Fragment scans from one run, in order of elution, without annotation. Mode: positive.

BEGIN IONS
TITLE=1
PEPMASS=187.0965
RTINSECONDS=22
55.056 36
59.050 7
83.049 28
95.084 2
101.059 32
111.043 41
123.078 2
129.052 16
141.088 4
151.073 1
169.082 6
187.092 100
END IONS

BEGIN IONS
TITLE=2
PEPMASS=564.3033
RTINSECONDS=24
112.896 40
136.939 47
187.096 57
215.127 30
292.875 44
294.873 49
300.945 39
302.945 35
401.216 54
466.783 100
466.953 30
529.262 42
547.273 30
564.302 98
END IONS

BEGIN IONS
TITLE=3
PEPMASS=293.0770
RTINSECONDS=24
112.896 100
136.939 15
293.076 100
END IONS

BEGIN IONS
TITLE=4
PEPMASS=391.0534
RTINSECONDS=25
112.895 36
136.939 9
292.875 32
293.075 63
309.050 100
391.053 41
END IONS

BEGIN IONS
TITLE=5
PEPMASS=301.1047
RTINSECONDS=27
136.940 100
202.969 5
218.943 32
301.106 26
END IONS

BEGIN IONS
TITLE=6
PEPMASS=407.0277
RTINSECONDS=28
112.896 5
136.941 3
160.899 4
308.850 8
309.050 100
324.911 3
407.025 19
END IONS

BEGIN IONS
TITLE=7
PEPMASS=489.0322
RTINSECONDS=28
112.896 19
136.940 13
234.916 9
292.875 29
293.075 31
308.848 15
309.050 100
390.852 8
391.052 38
391.148 5
391.187 17
407.027 7
407.157 10
489.031 34
END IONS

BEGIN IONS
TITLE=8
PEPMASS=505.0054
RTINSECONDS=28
112.897 6
136.939 13
160.899 8
176.872 6
234.918 11
308.847 11
309.049 100
309.091 5
324.907 10
407.026 52
407.109 5
407.158 46
445.070 9
505.005 33
END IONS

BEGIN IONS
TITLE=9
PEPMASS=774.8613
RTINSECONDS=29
300.956 20
316.919 53
425.140 22
496.906 29
578.732 27
594.885 42
676.810 13
677.305 19
677.320 61
677.351 30
693.283 100
714.828 48
714.940 26
774.854 14
END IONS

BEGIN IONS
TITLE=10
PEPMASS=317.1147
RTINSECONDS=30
136.940 92
218.943 39
234.917 15
257.137 4
299.147 4
299.201 4
317.115 100
END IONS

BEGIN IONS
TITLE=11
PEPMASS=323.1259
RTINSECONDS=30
96.926 2
104.992 2
137.090 3
145.100 4
191.105 5
203.068 3
219.098 2
241.086 5
249.120 3
262.981 12
305.150 2
305.169 5
305.207 2
323.126 100
END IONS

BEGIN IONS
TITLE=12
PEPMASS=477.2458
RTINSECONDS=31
102.128 100
376.259 5
378.261 3
477.244 46
END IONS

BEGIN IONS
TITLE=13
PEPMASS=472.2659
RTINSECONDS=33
86.072 1
86.098 49
97.075 2
203.140 2
383.292 3
395.272 3
398.241 17
401.308 6
414.213 39
419.316 3
437.327 2
455.312 7
455.336 7
472.270 100
END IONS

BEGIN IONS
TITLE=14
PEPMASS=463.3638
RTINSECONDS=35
88.114 77
376.260 15
463.364 100
END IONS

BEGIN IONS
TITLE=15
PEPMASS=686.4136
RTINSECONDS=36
148.112 5
149.116 3
310.141 100
311.144 80
376.260 5
377.264 8
398.240 5
399.246 4
684.192 3
END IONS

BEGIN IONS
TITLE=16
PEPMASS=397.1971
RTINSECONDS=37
119.087 39
121.102 6
209.079 5
295.185 4
297.201 4
304.196 6
315.189 9
378.266 14
379.260 9
380.271 100
380.293 5
397.198 99
END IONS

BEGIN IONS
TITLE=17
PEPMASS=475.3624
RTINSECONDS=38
88.113 3
100.113 10
302.187 4
376.260 84
475.364 100
END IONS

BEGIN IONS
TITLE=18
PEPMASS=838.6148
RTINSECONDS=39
376.261 6
425.139 5
453.167 30
463.365 100
838.615 12
END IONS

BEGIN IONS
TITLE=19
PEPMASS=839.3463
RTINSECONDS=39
425.144 13
453.167 100
463.364 10
464.368 13
839.349 13
END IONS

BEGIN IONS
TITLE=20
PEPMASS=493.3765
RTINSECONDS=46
102.128 32
331.129 13
364.178 8
374.244 19
377.088 9
387.194 6
392.248 4
395.099 7
411.183 7
433.152 19
448.227 5
451.165 34
476.301 9
493.374 100
END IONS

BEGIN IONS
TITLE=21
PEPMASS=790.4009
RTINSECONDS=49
331.130 13
375.134 3
387.191 100
398.238 18
399.245 20
401.223 6
404.220 24
414.240 12
415.221 6
415.239 9
587.298 4
773.391 62
END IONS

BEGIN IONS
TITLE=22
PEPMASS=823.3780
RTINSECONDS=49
409.174 25
437.193 100
823.380 49
END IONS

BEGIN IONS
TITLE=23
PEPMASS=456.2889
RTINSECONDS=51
88.076 3
88.113 78
147.115 3
161.132 2
279.230 4
303.234 3
375.327 14
385.311 7
396.887 5
403.318 29
421.327 28
439.339 18
456.285 100
END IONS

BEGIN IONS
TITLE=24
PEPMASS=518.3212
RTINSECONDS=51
88.113 7
89.115 3
100.111 2
125.099 2
132.140 13
175.011 5
184.071 15
331.130 37
387.193 47
473.267 28
474.339 2
483.363 10
501.267 13
518.326 100
END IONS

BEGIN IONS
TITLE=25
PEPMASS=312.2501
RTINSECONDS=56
81.072 5
84.083 5
88.117 12
91.055 82
144.064 28
147.080 13
149.023 100
183.102 6
205.085 48
271.162 5
294.250 12
295.171 29
295.214 7
312.253 39
END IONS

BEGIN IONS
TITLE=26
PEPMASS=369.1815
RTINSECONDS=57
121.100 14
194.068 14
257.051 33
278.087 87
305.209 18
313.118 100
319.225 23
319.270 18
333.290 14
337.192 14
351.280 24
351.305 14
352.177 19
352.240 14
END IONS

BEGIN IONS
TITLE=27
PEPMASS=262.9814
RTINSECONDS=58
83.000 15
101.007 28
104.992 61
143.018 32
143.054 19
149.137 9
161.064 12
161.096 35
180.978 10
203.074 27
203.110 47
205.197 14
220.968 11
262.981 100
END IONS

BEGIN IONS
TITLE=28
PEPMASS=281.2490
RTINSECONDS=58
55.056 10
69.073 11
105.070 9
122.031 8
133.065 11
135.080 9
149.022 56
150.026 72
151.027 100
161.095 11
180.975 10
203.108 8
207.094 10
281.252 62
END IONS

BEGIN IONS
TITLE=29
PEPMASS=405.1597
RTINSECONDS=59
119.026 4
129.071 5
133.068 3
175.014 23
231.079 6
268.131 7
276.067 6
285.125 4
293.035 29
332.133 10
349.097 100
387.308 15
388.195 29
405.157 75
END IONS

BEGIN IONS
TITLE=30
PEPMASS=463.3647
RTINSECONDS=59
59.063 3
88.113 27
376.261 4
381.108 3
445.339 3
463.365 100
END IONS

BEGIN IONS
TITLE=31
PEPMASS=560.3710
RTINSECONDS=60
88.112 18
184.073 1
230.239 1
329.198 1
331.122 2
331.130 2
387.192 7
473.267 1
525.396 2
525.894 2
543.317 6
560.368 100
END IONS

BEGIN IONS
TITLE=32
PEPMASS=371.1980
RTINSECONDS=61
57.074 4
59.063 50
111.044 4
129.054 21
147.064 5
175.014 34
231.076 7
241.182 4
259.069 5
259.187 7
268.263 47
315.135 52
353.212 3
371.196 100
END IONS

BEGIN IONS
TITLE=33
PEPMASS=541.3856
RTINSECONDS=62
104.107 1
146.980 2
318.215 1
339.223 1
459.195 3
481.245 3
482.235 15
524.293 3
541.385 100
END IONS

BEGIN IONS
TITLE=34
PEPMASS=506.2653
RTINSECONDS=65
104.105 4
184.070 1
447.191 21
450.221 1
471.337 1
488.305 1
506.262 100
END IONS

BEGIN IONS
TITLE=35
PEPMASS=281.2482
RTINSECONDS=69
57.072 5
109.100 3
121.027 9
122.031 3
123.031 3
149.022 66
150.026 95
151.027 100
206.087 4
207.089 12
220.971 3
281.249 5
END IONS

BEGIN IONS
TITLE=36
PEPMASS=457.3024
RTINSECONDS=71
59.062 21
59.077 3
109.105 1
127.076 4
133.102 1
146.985 1
240.232 4
337.200 2
369.276 2
399.244 8
403.362 5
457.300 100
END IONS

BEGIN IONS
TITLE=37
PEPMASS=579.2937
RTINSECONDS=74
301.141 100
421.233 6
506.228 3
521.338 4
END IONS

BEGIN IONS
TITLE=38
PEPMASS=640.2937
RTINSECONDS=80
203.007 4
262.081 7
360.047 2
483.249 5
499.214 2
537.189 36
542.318 15
558.292 20
566.318 4
580.288 4
582.301 2
623.257 3
623.294 2
640.290 100
END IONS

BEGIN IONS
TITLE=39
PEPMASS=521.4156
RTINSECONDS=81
86.098 4
104.107 21
105.111 5
125.000 7
184.073 100
185.076 29
338.278 3
503.332 39
519.672 4
END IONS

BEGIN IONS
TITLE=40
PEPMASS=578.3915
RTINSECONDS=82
184.072 13
502.330 6
520.341 100
578.396 12
END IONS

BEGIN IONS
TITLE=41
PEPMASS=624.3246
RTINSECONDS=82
104.107 29
105.110 3
461.203 29
483.249 52
503.192 7
507.250 5
542.322 100
564.306 16
566.321 12
624.323 91
END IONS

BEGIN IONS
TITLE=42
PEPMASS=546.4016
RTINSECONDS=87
104.108 5
124.999 4
184.072 100
185.076 3
291.232 4
403.233 5
426.154 4
485.200 3
528.341 13
529.372 23
546.397 42
END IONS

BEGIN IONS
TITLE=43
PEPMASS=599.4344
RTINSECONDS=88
104.108 13
184.073 4
219.172 1
273.179 3
479.188 2
483.246 2
518.323 3
538.194 4
538.225 1
539.210 2
539.234 1
542.315 3
581.353 3
599.439 100
END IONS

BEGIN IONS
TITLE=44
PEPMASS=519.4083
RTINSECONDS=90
146.981 31
313.273 10
314.276 37
459.247 15
460.251 100
519.401 4
END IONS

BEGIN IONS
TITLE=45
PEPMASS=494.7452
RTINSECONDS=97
55.060 7
184.069 44
374.936 19
431.386 20
435.200 20
437.199 100
458.372 41
478.320 21
END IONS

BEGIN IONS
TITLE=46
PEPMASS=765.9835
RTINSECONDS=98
104.106 3
459.248 26
460.249 4
518.321 100
519.326 16
765.986 17
END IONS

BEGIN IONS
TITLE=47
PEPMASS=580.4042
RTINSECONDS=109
184.072 15
504.343 6
522.354 100
580.405 20
END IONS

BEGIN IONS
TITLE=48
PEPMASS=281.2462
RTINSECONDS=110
122.033 4
123.033 5
136.931 5
149.023 62
150.025 70
151.028 100
160.996 4
205.085 4
206.088 12
207.090 9
263.235 8
281.250 24
END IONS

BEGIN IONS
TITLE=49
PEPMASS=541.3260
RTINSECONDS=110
104.107 16
125.000 7
184.073 28
262.977 5
339.288 5
445.203 4
457.202 6
481.180 4
504.277 6
504.345 18
505.421 6
511.792 4
523.441 10
541.329 100
END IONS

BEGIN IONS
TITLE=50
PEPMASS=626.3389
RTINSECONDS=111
104.107 20
463.219 31
485.264 41
544.339 100
566.324 15
609.473 3
626.339 82
END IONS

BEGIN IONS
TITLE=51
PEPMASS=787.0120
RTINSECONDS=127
104.105 4
184.074 10
256.298 100
257.303 59
473.265 18
510.353 3
532.335 88
533.341 23
624.104 3
724.767 15
726.824 15
727.269 3
787.008 17
END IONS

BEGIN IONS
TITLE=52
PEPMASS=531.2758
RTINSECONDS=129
119.085 76
133.064 14
235.147 3
263.127 3
307.117 6
397.202 8
411.179 6
472.287 7
531.274 100
END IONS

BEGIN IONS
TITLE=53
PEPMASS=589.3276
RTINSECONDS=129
59.062 17
339.247 1
529.320 1
531.277 1
571.465 1
587.435 1
589.327 100
END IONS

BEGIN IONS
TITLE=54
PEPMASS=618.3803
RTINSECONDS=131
88.075 1
88.112 26
474.267 2
531.272 4
533.340 2
558.347 1
558.443 3
576.452 2
616.492 1
618.377 100
END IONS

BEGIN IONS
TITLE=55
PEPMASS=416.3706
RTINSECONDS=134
283.262 39
295.194 35
296.198 100
297.278 26
313.204 14
314.208 41
331.212 3
332.220 4
355.218 4
356.218 11
356.252 6
374.268 5
416.372 66
END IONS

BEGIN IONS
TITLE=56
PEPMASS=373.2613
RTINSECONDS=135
81.070 16
109.100 15
161.136 19
246.231 48
264.240 45
283.266 30
284.265 84
295.200 100
313.204 36
338.280 49
355.254 28
356.256 17
356.286 65
356.320 25
END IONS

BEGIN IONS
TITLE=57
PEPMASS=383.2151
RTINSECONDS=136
104.991 4
301.140 46
301.211 100
323.225 3
323.308 4
383.214 63
END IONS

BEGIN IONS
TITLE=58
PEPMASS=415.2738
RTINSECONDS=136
295.194 100
313.205 45
331.216 6
355.216 11
355.251 4
373.225 4
END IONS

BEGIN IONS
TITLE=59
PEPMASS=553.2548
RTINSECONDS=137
59.063 1
124.998 1
184.074 12
297.193 2
419.181 2
456.151 1
535.459 2
553.256 100
END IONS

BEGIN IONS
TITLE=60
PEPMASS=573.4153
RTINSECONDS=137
235.065 1
261.044 3
279.057 1
453.184 22
471.195 15
513.125 2
513.211 1
513.245 1
513.321 8
537.429 1
555.443 5
573.416 100
END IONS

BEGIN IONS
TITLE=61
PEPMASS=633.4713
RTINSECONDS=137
377.197 3
573.348 10
573.417 100
591.429 17
END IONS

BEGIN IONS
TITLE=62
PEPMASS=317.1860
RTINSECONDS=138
55.057 5
71.086 4
85.104 4
98.973 6
111.042 4
196.949 9
256.964 100
264.157 7
268.240 20
274.979 19
299.246 25
300.263 14
END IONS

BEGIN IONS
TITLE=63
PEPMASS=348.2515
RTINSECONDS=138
97.066 2
98.984 7
113.061 4
313.236 4
313.272 5
331.000 18
331.283 6
348.250 100
END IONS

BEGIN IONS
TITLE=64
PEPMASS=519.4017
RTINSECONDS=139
159.062 1
239.161 7
249.230 1
303.230 5
313.279 2
459.199 21
459.252 3
460.251 17
460.278 3
475.377 4
501.397 10
502.348 5
502.392 2
519.399 100
END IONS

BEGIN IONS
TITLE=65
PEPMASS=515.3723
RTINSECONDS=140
81.071 1
125.022 2
237.149 2
247.163 13
265.174 20
273.186 24
291.196 11
411.173 6
455.202 7
497.399 3
515.371 100
END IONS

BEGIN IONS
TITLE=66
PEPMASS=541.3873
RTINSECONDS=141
89.062 4
133.085 7
177.109 6
245.151 4
262.987 5
301.137 3
327.200 15
328.202 11
469.399 3
481.188 7
505.423 16
523.437 11
524.425 10
541.384 100
END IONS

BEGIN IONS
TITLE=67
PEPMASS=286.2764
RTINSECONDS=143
58.067 3
86.061 6
121.065 3
149.095 5
149.132 4
226.180 7
268.263 100
269.208 19
269.245 20
286.275 83
END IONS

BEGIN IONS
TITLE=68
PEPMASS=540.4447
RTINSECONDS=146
89.061 7
124.999 6
133.085 13
177.112 7
184.073 26
221.136 3
327.201 44
341.306 6
469.404 3
480.204 10
505.424 4
506.355 4
523.420 17
540.446 100
END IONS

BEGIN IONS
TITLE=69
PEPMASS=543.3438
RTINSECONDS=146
104.108 11
162.947 2
240.098 1
341.308 3
447.216 1
459.219 3
477.228 2
503.247 1
506.289 3
506.362 14
507.362 3
513.807 7
514.308 2
543.343 100
END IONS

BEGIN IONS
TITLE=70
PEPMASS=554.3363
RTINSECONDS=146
104.106 20
162.944 5
203.008 10
262.077 5
447.227 4
472.053 4
487.269 4
488.282 4
489.286 4
496.344 6
524.796 3
537.370 3
537.427 15
554.334 100
END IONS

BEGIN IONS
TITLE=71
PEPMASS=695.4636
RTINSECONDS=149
104.107 10
262.080 5
554.335 100
554.836 38
562.318 5
605.189 9
664.266 4
695.462 40
END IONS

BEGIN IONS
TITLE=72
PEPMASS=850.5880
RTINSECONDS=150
465.234 16
487.278 15
546.351 63
568.333 6
850.588 100
END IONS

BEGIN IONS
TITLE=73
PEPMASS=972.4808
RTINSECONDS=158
581.242 13
637.305 100
638.309 20
654.332 29
655.335 6
972.481 17
END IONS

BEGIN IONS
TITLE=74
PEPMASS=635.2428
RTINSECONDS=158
184.069 28
355.211 55
373.226 28
469.114 28
525.168 13
579.224 21
581.236 100
END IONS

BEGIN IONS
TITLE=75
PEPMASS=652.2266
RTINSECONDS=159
135.119 7
184.075 100
185.076 12
186.086 4
281.089 10
309.276 10
506.353 6
581.246 28
635.289 50
635.467 22
637.296 65
644.328 58
645.330 15
END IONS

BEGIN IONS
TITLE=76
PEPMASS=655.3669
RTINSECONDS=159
337.024 3
393.086 3
394.090 3
525.179 4
526.183 14
581.242 13
582.245 41
637.305 6
638.307 100
END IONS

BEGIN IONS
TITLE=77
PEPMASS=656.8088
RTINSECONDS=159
337.023 5
525.180 11
526.182 8
527.188 6
581.243 32
582.244 22
583.248 24
584.252 25
637.304 81
638.306 27
639.310 39
640.313 100
654.331 11
656.808 17
END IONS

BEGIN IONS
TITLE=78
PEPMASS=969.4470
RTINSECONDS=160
643.312 9
644.316 2
651.301 11
651.802 3
659.286 44
660.291 9
661.324 7
662.327 2
969.447 100
END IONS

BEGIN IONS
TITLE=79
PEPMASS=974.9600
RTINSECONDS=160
581.242 13
637.305 100
638.308 20
654.330 20
655.335 4
659.286 71
660.290 12
966.443 4
974.956 73
END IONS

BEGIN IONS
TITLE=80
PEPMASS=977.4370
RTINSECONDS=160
659.286 100
659.787 3
660.290 21
977.436 83
END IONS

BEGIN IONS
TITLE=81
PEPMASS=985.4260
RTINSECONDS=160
659.287 100
660.289 19
675.259 73
676.265 11
985.422 56
END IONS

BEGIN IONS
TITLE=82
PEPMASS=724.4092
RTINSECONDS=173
88.075 3
88.112 29
722.067 1
724.409 100
END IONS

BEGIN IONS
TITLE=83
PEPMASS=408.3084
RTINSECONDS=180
81.019 12
150.088 7
164.103 7
178.118 7
195.121 6
206.149 9
221.174 66
222.181 6
250.177 100
266.172 34
362.301 22
391.342 7
406.291 18
408.307 63
END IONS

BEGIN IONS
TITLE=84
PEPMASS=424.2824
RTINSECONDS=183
96.993 4
222.125 6
237.147 44
239.149 2
252.142 3
265.143 7
266.151 19
323.225 6
341.237 2
378.278 4
389.346 3
407.349 2
422.263 11
424.281 100
END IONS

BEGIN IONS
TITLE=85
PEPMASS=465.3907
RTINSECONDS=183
88.114 2
301.141 1
405.220 7
423.241 7
447.372 4
465.389 100
END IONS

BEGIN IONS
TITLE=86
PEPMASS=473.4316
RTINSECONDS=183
88.076 12
88.113 100
473.428 41
END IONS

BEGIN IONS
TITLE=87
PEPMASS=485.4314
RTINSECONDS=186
83.088 4
88.113 4
100.112 64
244.186 5
323.224 6
324.228 11
324.241 3
341.236 5
342.235 4
383.281 5
425.216 4
443.230 3
483.821 4
485.428 100
END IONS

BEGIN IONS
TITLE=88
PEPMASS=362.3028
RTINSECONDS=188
57.071 3
71.086 5
85.101 3
95.086 3
123.116 3
253.252 27
271.263 4
327.289 100
345.300 57
362.304 4
END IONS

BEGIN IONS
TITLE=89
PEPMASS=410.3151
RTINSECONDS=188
154.088 34
221.174 59
222.178 31
250.175 33
252.185 47
309.205 36
329.240 25
350.309 100
352.311 77
364.316 79
375.324 40
392.340 54
393.337 82
393.365 82
END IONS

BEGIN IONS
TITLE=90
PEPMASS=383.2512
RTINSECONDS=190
301.141 9
323.225 100
341.237 46
359.248 4
383.255 38
END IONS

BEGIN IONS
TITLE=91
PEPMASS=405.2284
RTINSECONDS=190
81.070 3
95.087 3
123.116 3
179.171 4
225.109 2
279.228 5
323.226 43
327.286 3
341.235 23
345.217 3
359.245 5
364.248 3
387.322 6
405.227 100
END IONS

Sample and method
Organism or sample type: Homo sapiens
Preparation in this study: Serum lipid extraction.
Material: serum
Method: LC-QTOF positive mode
Clinical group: benign multiple sclerosis
Dataset: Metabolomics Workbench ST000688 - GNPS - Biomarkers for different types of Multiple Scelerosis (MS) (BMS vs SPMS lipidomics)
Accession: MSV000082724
